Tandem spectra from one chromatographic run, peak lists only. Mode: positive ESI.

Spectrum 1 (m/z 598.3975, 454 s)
103.0802 18
117.0959 48
131.0743 74
175.1387 36
233.1809 15
279.2346 33
562.3738 100
562.8746 74
563.3765 18
569.3779 27

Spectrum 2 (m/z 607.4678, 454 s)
117.0956 14
131.0758 24
165.0947 100
166.0997 12
175.1376 16
293.2129 11
337.2374 80
338.2400 28
605.3770 34
605.8694 27

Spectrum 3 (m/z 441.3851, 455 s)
95.0901 75
109.1059 51
121.1064 51
135.1212 74
161.1360 53
163.1530 100
175.1519 66
203.1838 70
215.1817 53
229.1976 68

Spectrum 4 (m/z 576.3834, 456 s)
103.0452 19
117.0954 55
125.1044 19
131.0741 52
175.1371 28
540.3553 100
540.8619 64
541.3617 33
547.3692 35
573.3447 20

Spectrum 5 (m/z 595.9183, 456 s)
117.0958 100
131.0757 45
175.1378 93
361.1896 71
477.2627 38
562.3707 89
562.8691 51
569.3795 62
569.8820 42
593.3545 48

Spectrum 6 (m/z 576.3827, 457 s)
103.0442 42
117.0956 100
157.1270 35
175.1368 75
233.1781 42
540.3584 73
540.8563 39
547.3618 47
547.8658 37
549.3259 34

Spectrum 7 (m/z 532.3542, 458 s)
131.0748 25
230.1212 3
331.2133 5
403.2325 4
447.2895 4
496.3326 100
496.8348 51
497.3360 18
497.8345 4
529.3549 4

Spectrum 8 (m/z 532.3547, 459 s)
103.0814 4
131.0750 19
175.1351 4
230.1222 5
389.2548 4
403.2354 6
496.3316 100
496.8326 53
497.3348 21
497.8393 4

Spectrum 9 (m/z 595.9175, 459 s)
103.0450 58
117.0960 92
131.0743 52
175.1367 100
361.1922 68
419.2272 88
477.2708 81
535.3076 59
569.3732 58
593.3555 79

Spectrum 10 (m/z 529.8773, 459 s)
117.0963 4
131.0754 22
175.1382 4
189.1137 3
230.1216 4
259.1444 4
496.3326 100
496.7738 4
496.8342 56
497.3363 13

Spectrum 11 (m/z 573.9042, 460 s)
103.0428 40
117.0960 100
175.1376 72
276.0670 46
317.1607 37
375.2018 65
433.2444 66
491.2843 42
547.3649 65
547.8639 43

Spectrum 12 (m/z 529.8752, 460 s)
117.0960 6
131.0742 32
175.1376 5
194.1073 6
201.1006 5
447.2970 6
496.3318 100
496.8362 56
497.3324 12
497.8380 5

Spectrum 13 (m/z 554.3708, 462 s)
117.0957 38
145.0904 65
175.1344 29
313.2760 100
331.1740 33
389.2208 36
447.2614 27
505.3026 31
525.3508 57
525.8526 51

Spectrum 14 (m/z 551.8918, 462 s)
117.0960 54
145.0904 43
175.1375 26
233.1779 18
313.2740 61
331.1718 27
389.2134 26
447.2624 27
525.3516 100
525.8504 34

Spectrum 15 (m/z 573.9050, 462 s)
103.0423 46
117.0948 49
131.0725 65
145.0878 54
175.1391 48
265.0477 68
313.2776 89
433.2423 100
547.3615 69
549.3220 55

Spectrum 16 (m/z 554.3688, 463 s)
117.0951 36
145.0902 86
175.1347 30
313.2780 100
389.2173 44
447.2559 42
505.2975 29
525.3538 76
525.8561 52
526.3596 28

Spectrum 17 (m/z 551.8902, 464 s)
117.0963 85
131.0749 35
145.0897 46
175.1372 38
313.2760 84
331.1751 33
389.2175 63
447.2581 42
525.3498 100
525.8526 46

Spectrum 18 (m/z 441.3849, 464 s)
95.0918 32
109.1065 28
121.1042 43
133.1046 33
135.1224 35
147.1207 37
159.1219 28
161.1381 31
165.0947 100
175.1505 33

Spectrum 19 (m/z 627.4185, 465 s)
115.0806 12
117.0971 23
131.0755 100
175.1351 16
189.1181 9
233.1820 13
279.2312 12
591.3922 77
591.8961 70
592.4064 27

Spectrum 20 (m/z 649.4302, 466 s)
117.0958 20
131.0747 47
175.1380 20
233.1788 8
247.1562 8
335.2572 100
613.4038 51
613.9088 19
614.4087 9
647.4487 17

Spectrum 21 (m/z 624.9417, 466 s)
103.0780 5
117.0960 8
131.0755 16
540.0059 11
591.3965 18
591.8932 14
621.9086 5
622.0308 100
623.0369 16
623.3647 5

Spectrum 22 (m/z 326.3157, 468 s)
83.0910 26
93.0745 21
95.0916 36
97.1069 24
109.1070 22
121.1055 21
135.1207 29
149.1366 22
308.2959 100
309.2841 43

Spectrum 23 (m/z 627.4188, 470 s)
103.0433 44
117.0958 100
157.1270 38
175.1373 59
233.1773 42
361.1850 43
477.2666 30
535.3106 34
593.3544 50
598.4045 58

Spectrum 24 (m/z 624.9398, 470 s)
103.0431 12
117.0962 19
157.1098 9
175.1364 17
233.1793 13
313.1993 8
593.3524 10
598.4009 8
622.0309 100
623.0305 16

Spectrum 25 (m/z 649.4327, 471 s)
103.0422 31
117.0955 94
175.1372 42
233.1752 31
313.2003 30
335.2602 100
471.3857 39
620.4161 31
647.3915 33
647.4368 43

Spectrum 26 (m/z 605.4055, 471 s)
103.0433 27
117.0954 44
165.0950 100
175.1368 30
375.2022 25
433.2426 31
491.2802 24
549.3292 37
576.3916 28
576.8919 28

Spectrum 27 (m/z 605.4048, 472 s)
99.0871 23
103.0432 39
117.0960 51
165.0953 100
175.1361 39
375.2018 26
433.2448 24
491.2837 26
549.3259 22
576.3873 29

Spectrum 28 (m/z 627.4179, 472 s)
103.0440 41
117.0954 100
175.1363 63
233.1805 38
279.2356 34
419.2264 56
477.2701 60
535.3133 39
593.3499 33
598.4030 39

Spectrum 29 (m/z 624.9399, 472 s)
103.0449 9
117.0952 13
175.1360 10
419.2241 11
477.2671 9
540.0095 11
621.4205 17
621.9150 10
622.0297 100
623.0327 21

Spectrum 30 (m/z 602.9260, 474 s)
103.0443 64
117.0953 100
175.1352 54
265.0478 56
375.1986 44
433.2432 47
491.2833 48
549.3185 45
576.3869 74
599.3992 42

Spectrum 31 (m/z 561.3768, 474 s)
131.0747 29
145.0921 12
519.3182 9
525.3514 100
525.8553 61
526.3539 23
558.0258 11
558.3600 22
558.6911 12
559.3813 14

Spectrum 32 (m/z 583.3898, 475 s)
117.0596 42
117.0962 66
145.0909 72
175.1392 50
339.2898 100
389.2524 43
447.2528 52
505.3099 47
554.3736 96
554.8767 74

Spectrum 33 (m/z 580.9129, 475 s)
117.0945 93
145.0898 79
175.1361 54
339.2922 100
389.2149 60
447.2592 53
505.2975 58
554.3757 83
554.8766 49
563.3411 48

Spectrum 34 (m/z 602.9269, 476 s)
117.0944 100
339.2919 74
375.2040 53
459.2495 71
491.2827 66
543.0189 51
569.3843 57
599.4044 91
599.9158 79
601.3874 53

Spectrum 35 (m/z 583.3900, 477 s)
117.0598 38
117.0961 84
145.0891 63
175.1377 43
339.2921 88
389.2145 46
447.2587 55
505.2987 41
554.3737 100
554.8749 45

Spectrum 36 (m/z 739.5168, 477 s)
86.1016 45
116.0755 36
120.0850 44
233.1694 26
263.1427 79
346.2755 18
459.3600 75
460.3637 25
737.4865 100
737.9875 83

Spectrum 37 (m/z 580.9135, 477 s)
117.0949 82
145.0904 87
331.1776 59
339.2931 100
389.2140 79
447.2550 53
505.2986 83
554.3719 87
554.8780 65
563.3432 58

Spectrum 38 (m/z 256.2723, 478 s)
88.0805 57
102.0966 100
252.9519 30

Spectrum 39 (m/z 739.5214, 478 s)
86.1020 15
116.0747 10
117.0954 8
120.0849 15
233.1718 6
263.1417 23
459.3601 20
460.3619 7
737.4877 100
737.9877 91

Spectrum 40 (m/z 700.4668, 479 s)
117.0951 100
131.0741 32
157.1077 32
175.1361 70
233.1774 37
389.2548 22
391.1982 26
449.2369 30
671.4458 24
681.4047 38

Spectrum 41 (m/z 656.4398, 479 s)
117.0955 100
131.0714 36
175.1384 63
233.1766 21
620.4168 65
620.9158 43
621.4200 24
627.4213 29
627.9227 16
651.3834 16

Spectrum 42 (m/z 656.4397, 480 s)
103.0448 36
115.0813 42
117.0947 95
131.0744 70
175.1363 100
233.1768 35
361.1828 28
596.0625 32
620.4128 52
620.9149 39

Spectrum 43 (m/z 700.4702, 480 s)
103.0445 24
117.0957 100
157.1074 27
175.1363 56
233.1783 23
333.1541 23
391.1966 26
565.3204 23
623.3643 42
681.4057 24

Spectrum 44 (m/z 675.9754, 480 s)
99.0859 41
103.0456 24
117.0945 100
157.1255 37
163.1020 26
175.1373 71
233.1793 71
313.1971 24
405.2115 37
672.4456 27

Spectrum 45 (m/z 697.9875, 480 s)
99.0872 26
117.0949 97
157.1074 24
175.1373 37
233.1799 35
623.3636 27
681.4033 27
694.4634 100
694.9688 37
695.4616 25

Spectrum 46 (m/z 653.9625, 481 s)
87.0484 28
99.0856 32
103.0423 36
117.0954 100
175.1354 64
233.1773 54
419.2280 45
593.3567 36
627.4191 33
651.4020 40

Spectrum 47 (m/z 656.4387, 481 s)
117.0952 100
175.1361 76
233.1777 49
361.1854 36
389.2561 43
419.2276 31
477.2680 40
535.3148 34
593.3486 35
651.3904 34

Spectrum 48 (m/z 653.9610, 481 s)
103.0447 70
117.0951 96
157.1269 58
175.1356 100
233.1794 35
419.2271 31
535.3044 32
593.3492 33
627.4167 32
627.9141 37

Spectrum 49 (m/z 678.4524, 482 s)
99.0855 24
103.0422 29
117.0956 100
157.1080 30
157.1263 27
175.1366 87
233.1777 31
313.2014 31
389.2504 26
447.2934 30

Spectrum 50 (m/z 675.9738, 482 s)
99.0850 31
103.0433 35
117.0956 100
175.1376 94
233.1779 47
405.2108 31
521.2941 29
637.3809 31
672.4509 77
672.9577 30

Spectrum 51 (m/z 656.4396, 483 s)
103.0434 45
117.0951 100
175.1363 89
186.1291 44
361.1842 36
389.2537 51
419.2273 44
535.3077 42
593.3516 44
651.3954 52

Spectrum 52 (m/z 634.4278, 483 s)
103.0433 41
117.0961 100
157.1082 41
175.1370 60
389.2553 36
433.2444 49
491.2831 46
549.3262 45
605.4131 47
631.4523 48

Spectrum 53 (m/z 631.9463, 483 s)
103.0444 33
115.0792 29
117.0950 100
157.1269 28
175.1365 53
233.1777 30
375.1997 52
433.2433 37
491.2829 36
628.4168 32

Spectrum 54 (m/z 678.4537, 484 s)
87.0495 42
117.0953 100
131.0738 58
157.1068 39
175.1369 97
233.1762 44
405.2175 37
579.3387 40
637.3857 39
675.4408 37

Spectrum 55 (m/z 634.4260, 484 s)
103.0444 46
117.0949 100
175.1361 76
375.1991 50
389.2526 55
433.2433 93
447.2908 43
491.2833 63
549.3243 51
607.3683 44

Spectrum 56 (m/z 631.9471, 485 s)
103.0433 44
117.0957 100
175.1383 51
233.1776 37
375.1962 39
433.2422 33
491.2841 41
607.3641 52
628.4274 43
629.4368 37

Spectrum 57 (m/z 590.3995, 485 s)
117.0955 25
131.0741 23
175.1377 8
403.2334 11
411.3604 10
412.3632 8
505.3278 8
554.3718 100
554.8735 70
555.3719 18

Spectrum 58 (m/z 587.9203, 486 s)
87.0500 8
117.0953 14
131.0756 36
133.0919 9
175.1372 12
403.2294 8
411.3651 10
554.3752 100
554.8755 58
555.3721 19

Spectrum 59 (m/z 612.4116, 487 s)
87.0514 32
117.0596 35
117.0955 100
175.1373 44
279.2363 38
389.2531 44
447.2555 46
505.3011 42
583.3917 48
583.8923 50

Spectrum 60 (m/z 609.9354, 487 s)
117.0964 100
157.1258 44
175.1388 55
389.2176 40
447.2538 33
505.3034 34
563.3420 29
583.3925 76
583.8924 41
584.3969 27

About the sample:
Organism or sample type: Mus musculus
Mass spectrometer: impact
Time: day 24 post-infection
Health: healthy
Method: LC-MS C18 positive ESI, maXis Impact
Treatment: uninfected control
Infection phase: post
Latitude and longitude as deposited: 32.84 N, 117.26 W
Material: feces
Extract: 50% methanol
